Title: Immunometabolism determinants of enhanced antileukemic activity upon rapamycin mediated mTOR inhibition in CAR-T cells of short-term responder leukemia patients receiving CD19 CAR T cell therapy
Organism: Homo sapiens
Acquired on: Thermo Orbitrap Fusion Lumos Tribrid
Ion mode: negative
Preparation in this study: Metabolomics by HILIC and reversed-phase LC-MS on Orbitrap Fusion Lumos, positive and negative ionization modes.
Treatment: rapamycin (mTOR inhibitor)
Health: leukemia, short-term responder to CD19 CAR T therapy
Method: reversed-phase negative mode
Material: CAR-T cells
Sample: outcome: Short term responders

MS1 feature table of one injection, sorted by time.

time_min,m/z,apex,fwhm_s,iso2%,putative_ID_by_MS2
1.09,840.8274,1.1e6,3,-,
1.09,892.7952,1.0e6,6,-,
1.09,874.8209,1.0e6,3,-,
1.09,806.8339,9.5e5,3,-,
1.09,918.8040,8.9e5,4,-,
1.09,882.8082,8.5e5,3,-,
1.09,854.9157,8.5e5,2,-,
1.09,786.9273,8.2e5,2,-,
1.11,441.0540,5.5e6,2,-,
1.11,509.0411,5.3e6,2,-,
1.11,458.8890,4.9e6,3,-,
1.11,645.0166,4.8e6,2,-,
1.11,577.0287,4.6e6,2,-,
1.11,713.0038,4.2e6,2,-,
1.11,526.8761,4.1e6,2,-,
1.11,780.9909,4.0e6,2,-,
1.11,616.8457,3.1e6,3,-,
1.11,684.8331,3.1e6,3,-,
1.11,752.8203,2.9e6,3,-,
1.11,820.8078,2.6e6,3,-,
1.11,548.8582,2.4e6,2,-,
1.11,782.8305,2.2e6,3,-,
1.11,848.9781,2.2e6,2,-,
1.11,594.8644,1.9e6,3,-,
1.11,264.9343,1.7e6,6,-,
1.11,727.8456,1.5e6,2,-,
1.11,956.7823,1.5e6,2,-,
1.11,850.8172,1.5e6,4,-,
1.11,685.8651,1.3e6,2,-,
1.11,836.7815,1.3e6,2,-,
1.11,719.8588,1.3e6,3,-,
1.11,916.9654,1.3e6,2,-,
1.11,796.9650,1.3e6,2,-,
1.11,753.8525,1.2e6,4,-,
1.11,700.8069,1.2e6,2,-,
1.11,904.7691,1.2e6,2,-,
1.11,632.8196,1.1e6,2,-,
1.11,768.7945,1.1e6,3,-,
1.11,795.8327,1.1e6,2,-,
1.11,761.8389,1.1e6,2,-,
1.11,651.8713,1.0e6,2,-,
1.11,972.7565,9.9e5,2,-,
1.11,480.8708,8.9e5,2,-,
1.11,821.8400,8.8e5,4,-,
1.11,484.8707,8.6e5,5,-,
1.11,855.8331,8.2e5,3,-,
1.11,1024.7686,8.0e5,2,-,
1.11,897.8136,7.4e5,3,-,
1.12,305.0790,1.3e7,2,-,C8H18N2O4S [M-H+HCOONa]-
1.12,254.9264,8.0e6,3,-,
1.12,306.9193,7.7e6,2,-,
1.12,322.9139,6.8e6,3,-,
1.12,510.8813,6.7e6,2,-,
1.12,578.8690,6.5e6,2,-,
1.12,238.9317,6.3e6,2,-,
1.12,390.9012,5.7e6,3,-,
1.12,374.9064,5.5e6,2,-,
1.12,373.0662,4.6e6,3,-,
1.12,646.8568,4.6e6,2,27,
1.12,714.8437,3.4e6,2,29,
1.12,232.9445,3.2e6,3,-,
1.12,308.9164,2.3e6,2,-,
1.12,526.8550,2.2e6,2,-,
1.12,580.8665,2.1e6,2,-,
1.12,512.8787,2.1e6,2,-,
1.12,594.8424,1.9e6,2,-,
1.12,376.9035,1.7e6,2,-,
1.12,499.0126,1.5e6,2,-,
1.12,474.8627,1.3e6,2,-,
1.12,542.8503,1.3e6,2,-,
1.12,406.8755,1.2e6,2,-,
1.12,798.8056,1.2e6,2,-,
1.12,732.8185,7.9e5,3,-,
1.12,532.8418,7.5e5,9,-,
1.13,237.0915,3.1e7,5,4,C8H18N2O4S [M-H]-
1.13,164.9570,8.5e6,3,-,
1.13,102.9568,5.4e6,2,-,
1.13,312.8853,2.8e6,2,-,
1.13,448.8602,2.4e6,2,-,
1.13,104.9539,2.3e6,3,-,
1.13,240.9287,2.2e6,2,-,
1.13,516.8472,2.0e6,2,-,
1.13,363.0376,1.1e6,3,-,
1.13,170.9443,9.1e5,2,-,
1.13,438.8315,8.0e5,2,-,
1.13,668.8185,7.4e5,2,-,
1.14,234.8689,3.6e6,2,-,
1.14,497.1721,1.3e6,4,-,
1.15,295.0501,1.2e7,2,36,
1.15,357.0504,7.2e6,3,4,
1.15,212.8869,6.2e6,3,-,
1.15,332.8459,5.5e6,2,-,
1.15,270.8455,4.4e6,2,-,
1.15,272.8425,4.4e6,2,-,
1.15,214.8840,4.4e6,2,-,
1.15,415.0092,4.2e6,2,37,
1.15,330.8014,3.7e6,2,-,
1.15,334.8430,3.5e6,2,-,
1.15,390.8044,3.5e6,2,-,
1.15,392.8015,3.3e6,2,-,
1.15,328.8043,3.0e6,2,-,
1.15,477.0092,2.9e6,3,-,
1.15,236.8660,2.3e6,2,-,
1.15,452.8049,2.2e6,2,-,
1.15,152.8838,2.0e6,2,-,
1.15,150.8867,2.0e6,2,-,
1.15,472.9675,2.0e6,2,-,
1.15,534.9677,1.9e6,2,-,
1.15,450.7604,1.8e6,2,-,
1.15,210.8423,1.8e6,2,-,
1.15,332.7984,1.7e6,2,-,
1.15,353.0088,1.7e6,2,-,
1.15,448.7634,1.5e6,2,-,
1.15,454.8024,1.5e6,2,-,
1.15,181.9661,1.4e6,3,-,
1.15,596.9684,1.4e6,2,-,
1.15,208.8453,1.4e6,2,-,
1.15,116.9286,1.3e6,5,-,
1.15,274.8396,1.3e6,2,-,
1.15,474.7865,1.3e6,2,-,
1.15,396.8436,1.3e6,4,-,
1.15,592.9266,1.1e6,2,-,
1.15,394.7986,1.1e6,2,-,
1.15,416.8282,1.1e6,2,-,
1.15,512.7602,1.0e6,2,-,
1.15,510.7630,9.6e5,2,-,
1.15,452.7575,9.5e5,2,-,
1.15,476.7836,8.3e5,2,-,
1.15,212.8394,8.0e5,2,-,
1.15,536.9652,7.8e5,2,-,
1.15,594.7457,7.4e5,2,-,
1.16,154.9284,2.4e7,6,-,
1.16,215.0328,1.3e7,3,35,
1.16,156.9254,8.0e6,6,-,
1.16,274.8871,7.0e6,4,-,
1.16,160.8422,5.9e6,2,-,
1.16,336.8877,5.6e6,6,-,
1.16,162.8392,5.4e6,2,-,
1.16,124.0074,4.3e6,4,-,
1.16,394.8460,4.0e6,3,-,
1.16,335.0686,2.4e6,4,-,
1.16,456.8467,2.4e6,5,-,
1.16,276.8841,2.2e6,3,-,
1.16,136.9175,1.8e6,6,-,
1.16,243.9663,1.4e6,3,-,
1.16,145.0620,1.4e6,4,-,
1.16,256.8766,1.3e6,3,-,
1.16,455.0276,9.7e5,3,-,
1.16,514.8047,9.5e5,2,-,
1.16,318.8771,8.9e5,6,-,
1.16,132.0304,8.9e5,4,-,
1.16,128.0354,8.9e5,2,-,
1.16,574.9861,7.7e5,2,-,
1.17,216.9285,1.1e7,7,-,
1.17,198.9179,4.5e6,7,-,
1.17,434.8647,1.8e6,7,-,
1.17,266.0048,1.5e6,5,-,
1.17,204.0045,1.3e6,4,-,
1.17,554.8233,8.4e5,6,-,
1.17,576.8053,8.3e5,6,-,
1.17,134.8949,3.2e7,10,-,
1.17,132.9465,1.4e7,6,-,
1.17,136.8918,1.1e7,9,-,
1.17,146.0460,1.0e7,4,-,C5H9NO4 [M-H]-
1.17,134.9430,4.8e6,6,-,
1.17,314.9058,4.2e6,7,-,
1.17,259.8084,4.0e6,6,33,
1.17,257.8115,4.0e6,7,-,
1.17,286.0604,2.6e6,5,4,
1.17,221.8347,2.0e6,9,-,
1.17,223.8318,1.2e6,9,-,
1.19,194.9469,1.5e7,6,2,
1.19,176.9361,9.8e6,6,-,
1.19,137.8918,1.2e6,9,-,
1.19,319.8118,1.1e6,6,-,
1.19,412.8828,1.1e6,6,-,
1.19,171.0067,9.7e5,11,-,
1.19,292.9238,8.9e5,5,-,
1.19,321.8088,7.8e5,6,-,
1.19,242.0801,1.3e6,5,-,
1.19,354.0729,7.9e5,5,-,
1.19,292.0726,7.5e5,5,-,
1.20,132.9006,1.6e6,9,-,
1.21,135.8948,3.7e6,9,-,
1.21,135.0297,1.5e6,4,-,
1.23,153.8690,4.3e6,13,-,
1.23,172.8429,2.7e6,12,-,
1.24,155.8659,3.1e6,8,-,
1.24,211.8059,7.6e5,9,-,
1.27,174.8400,2.4e6,12,-,
1.27,209.8088,1.5e6,9,-,
1.27,207.8118,1.1e6,9,-,
1.27,425.0820,9.3e5,6,9,
1.28,176.8371,8.1e5,12,-,
1.33,199.8049,2.8e7,12,22,
1.33,196.8121,9.9e5,11,-,
1.34,160.8426,2.8e6,11,-,
1.34,198.8085,1.3e6,12,-,
1.34,179.8423,1.1e6,13,-,
1.35,197.8083,5.9e7,12,-,
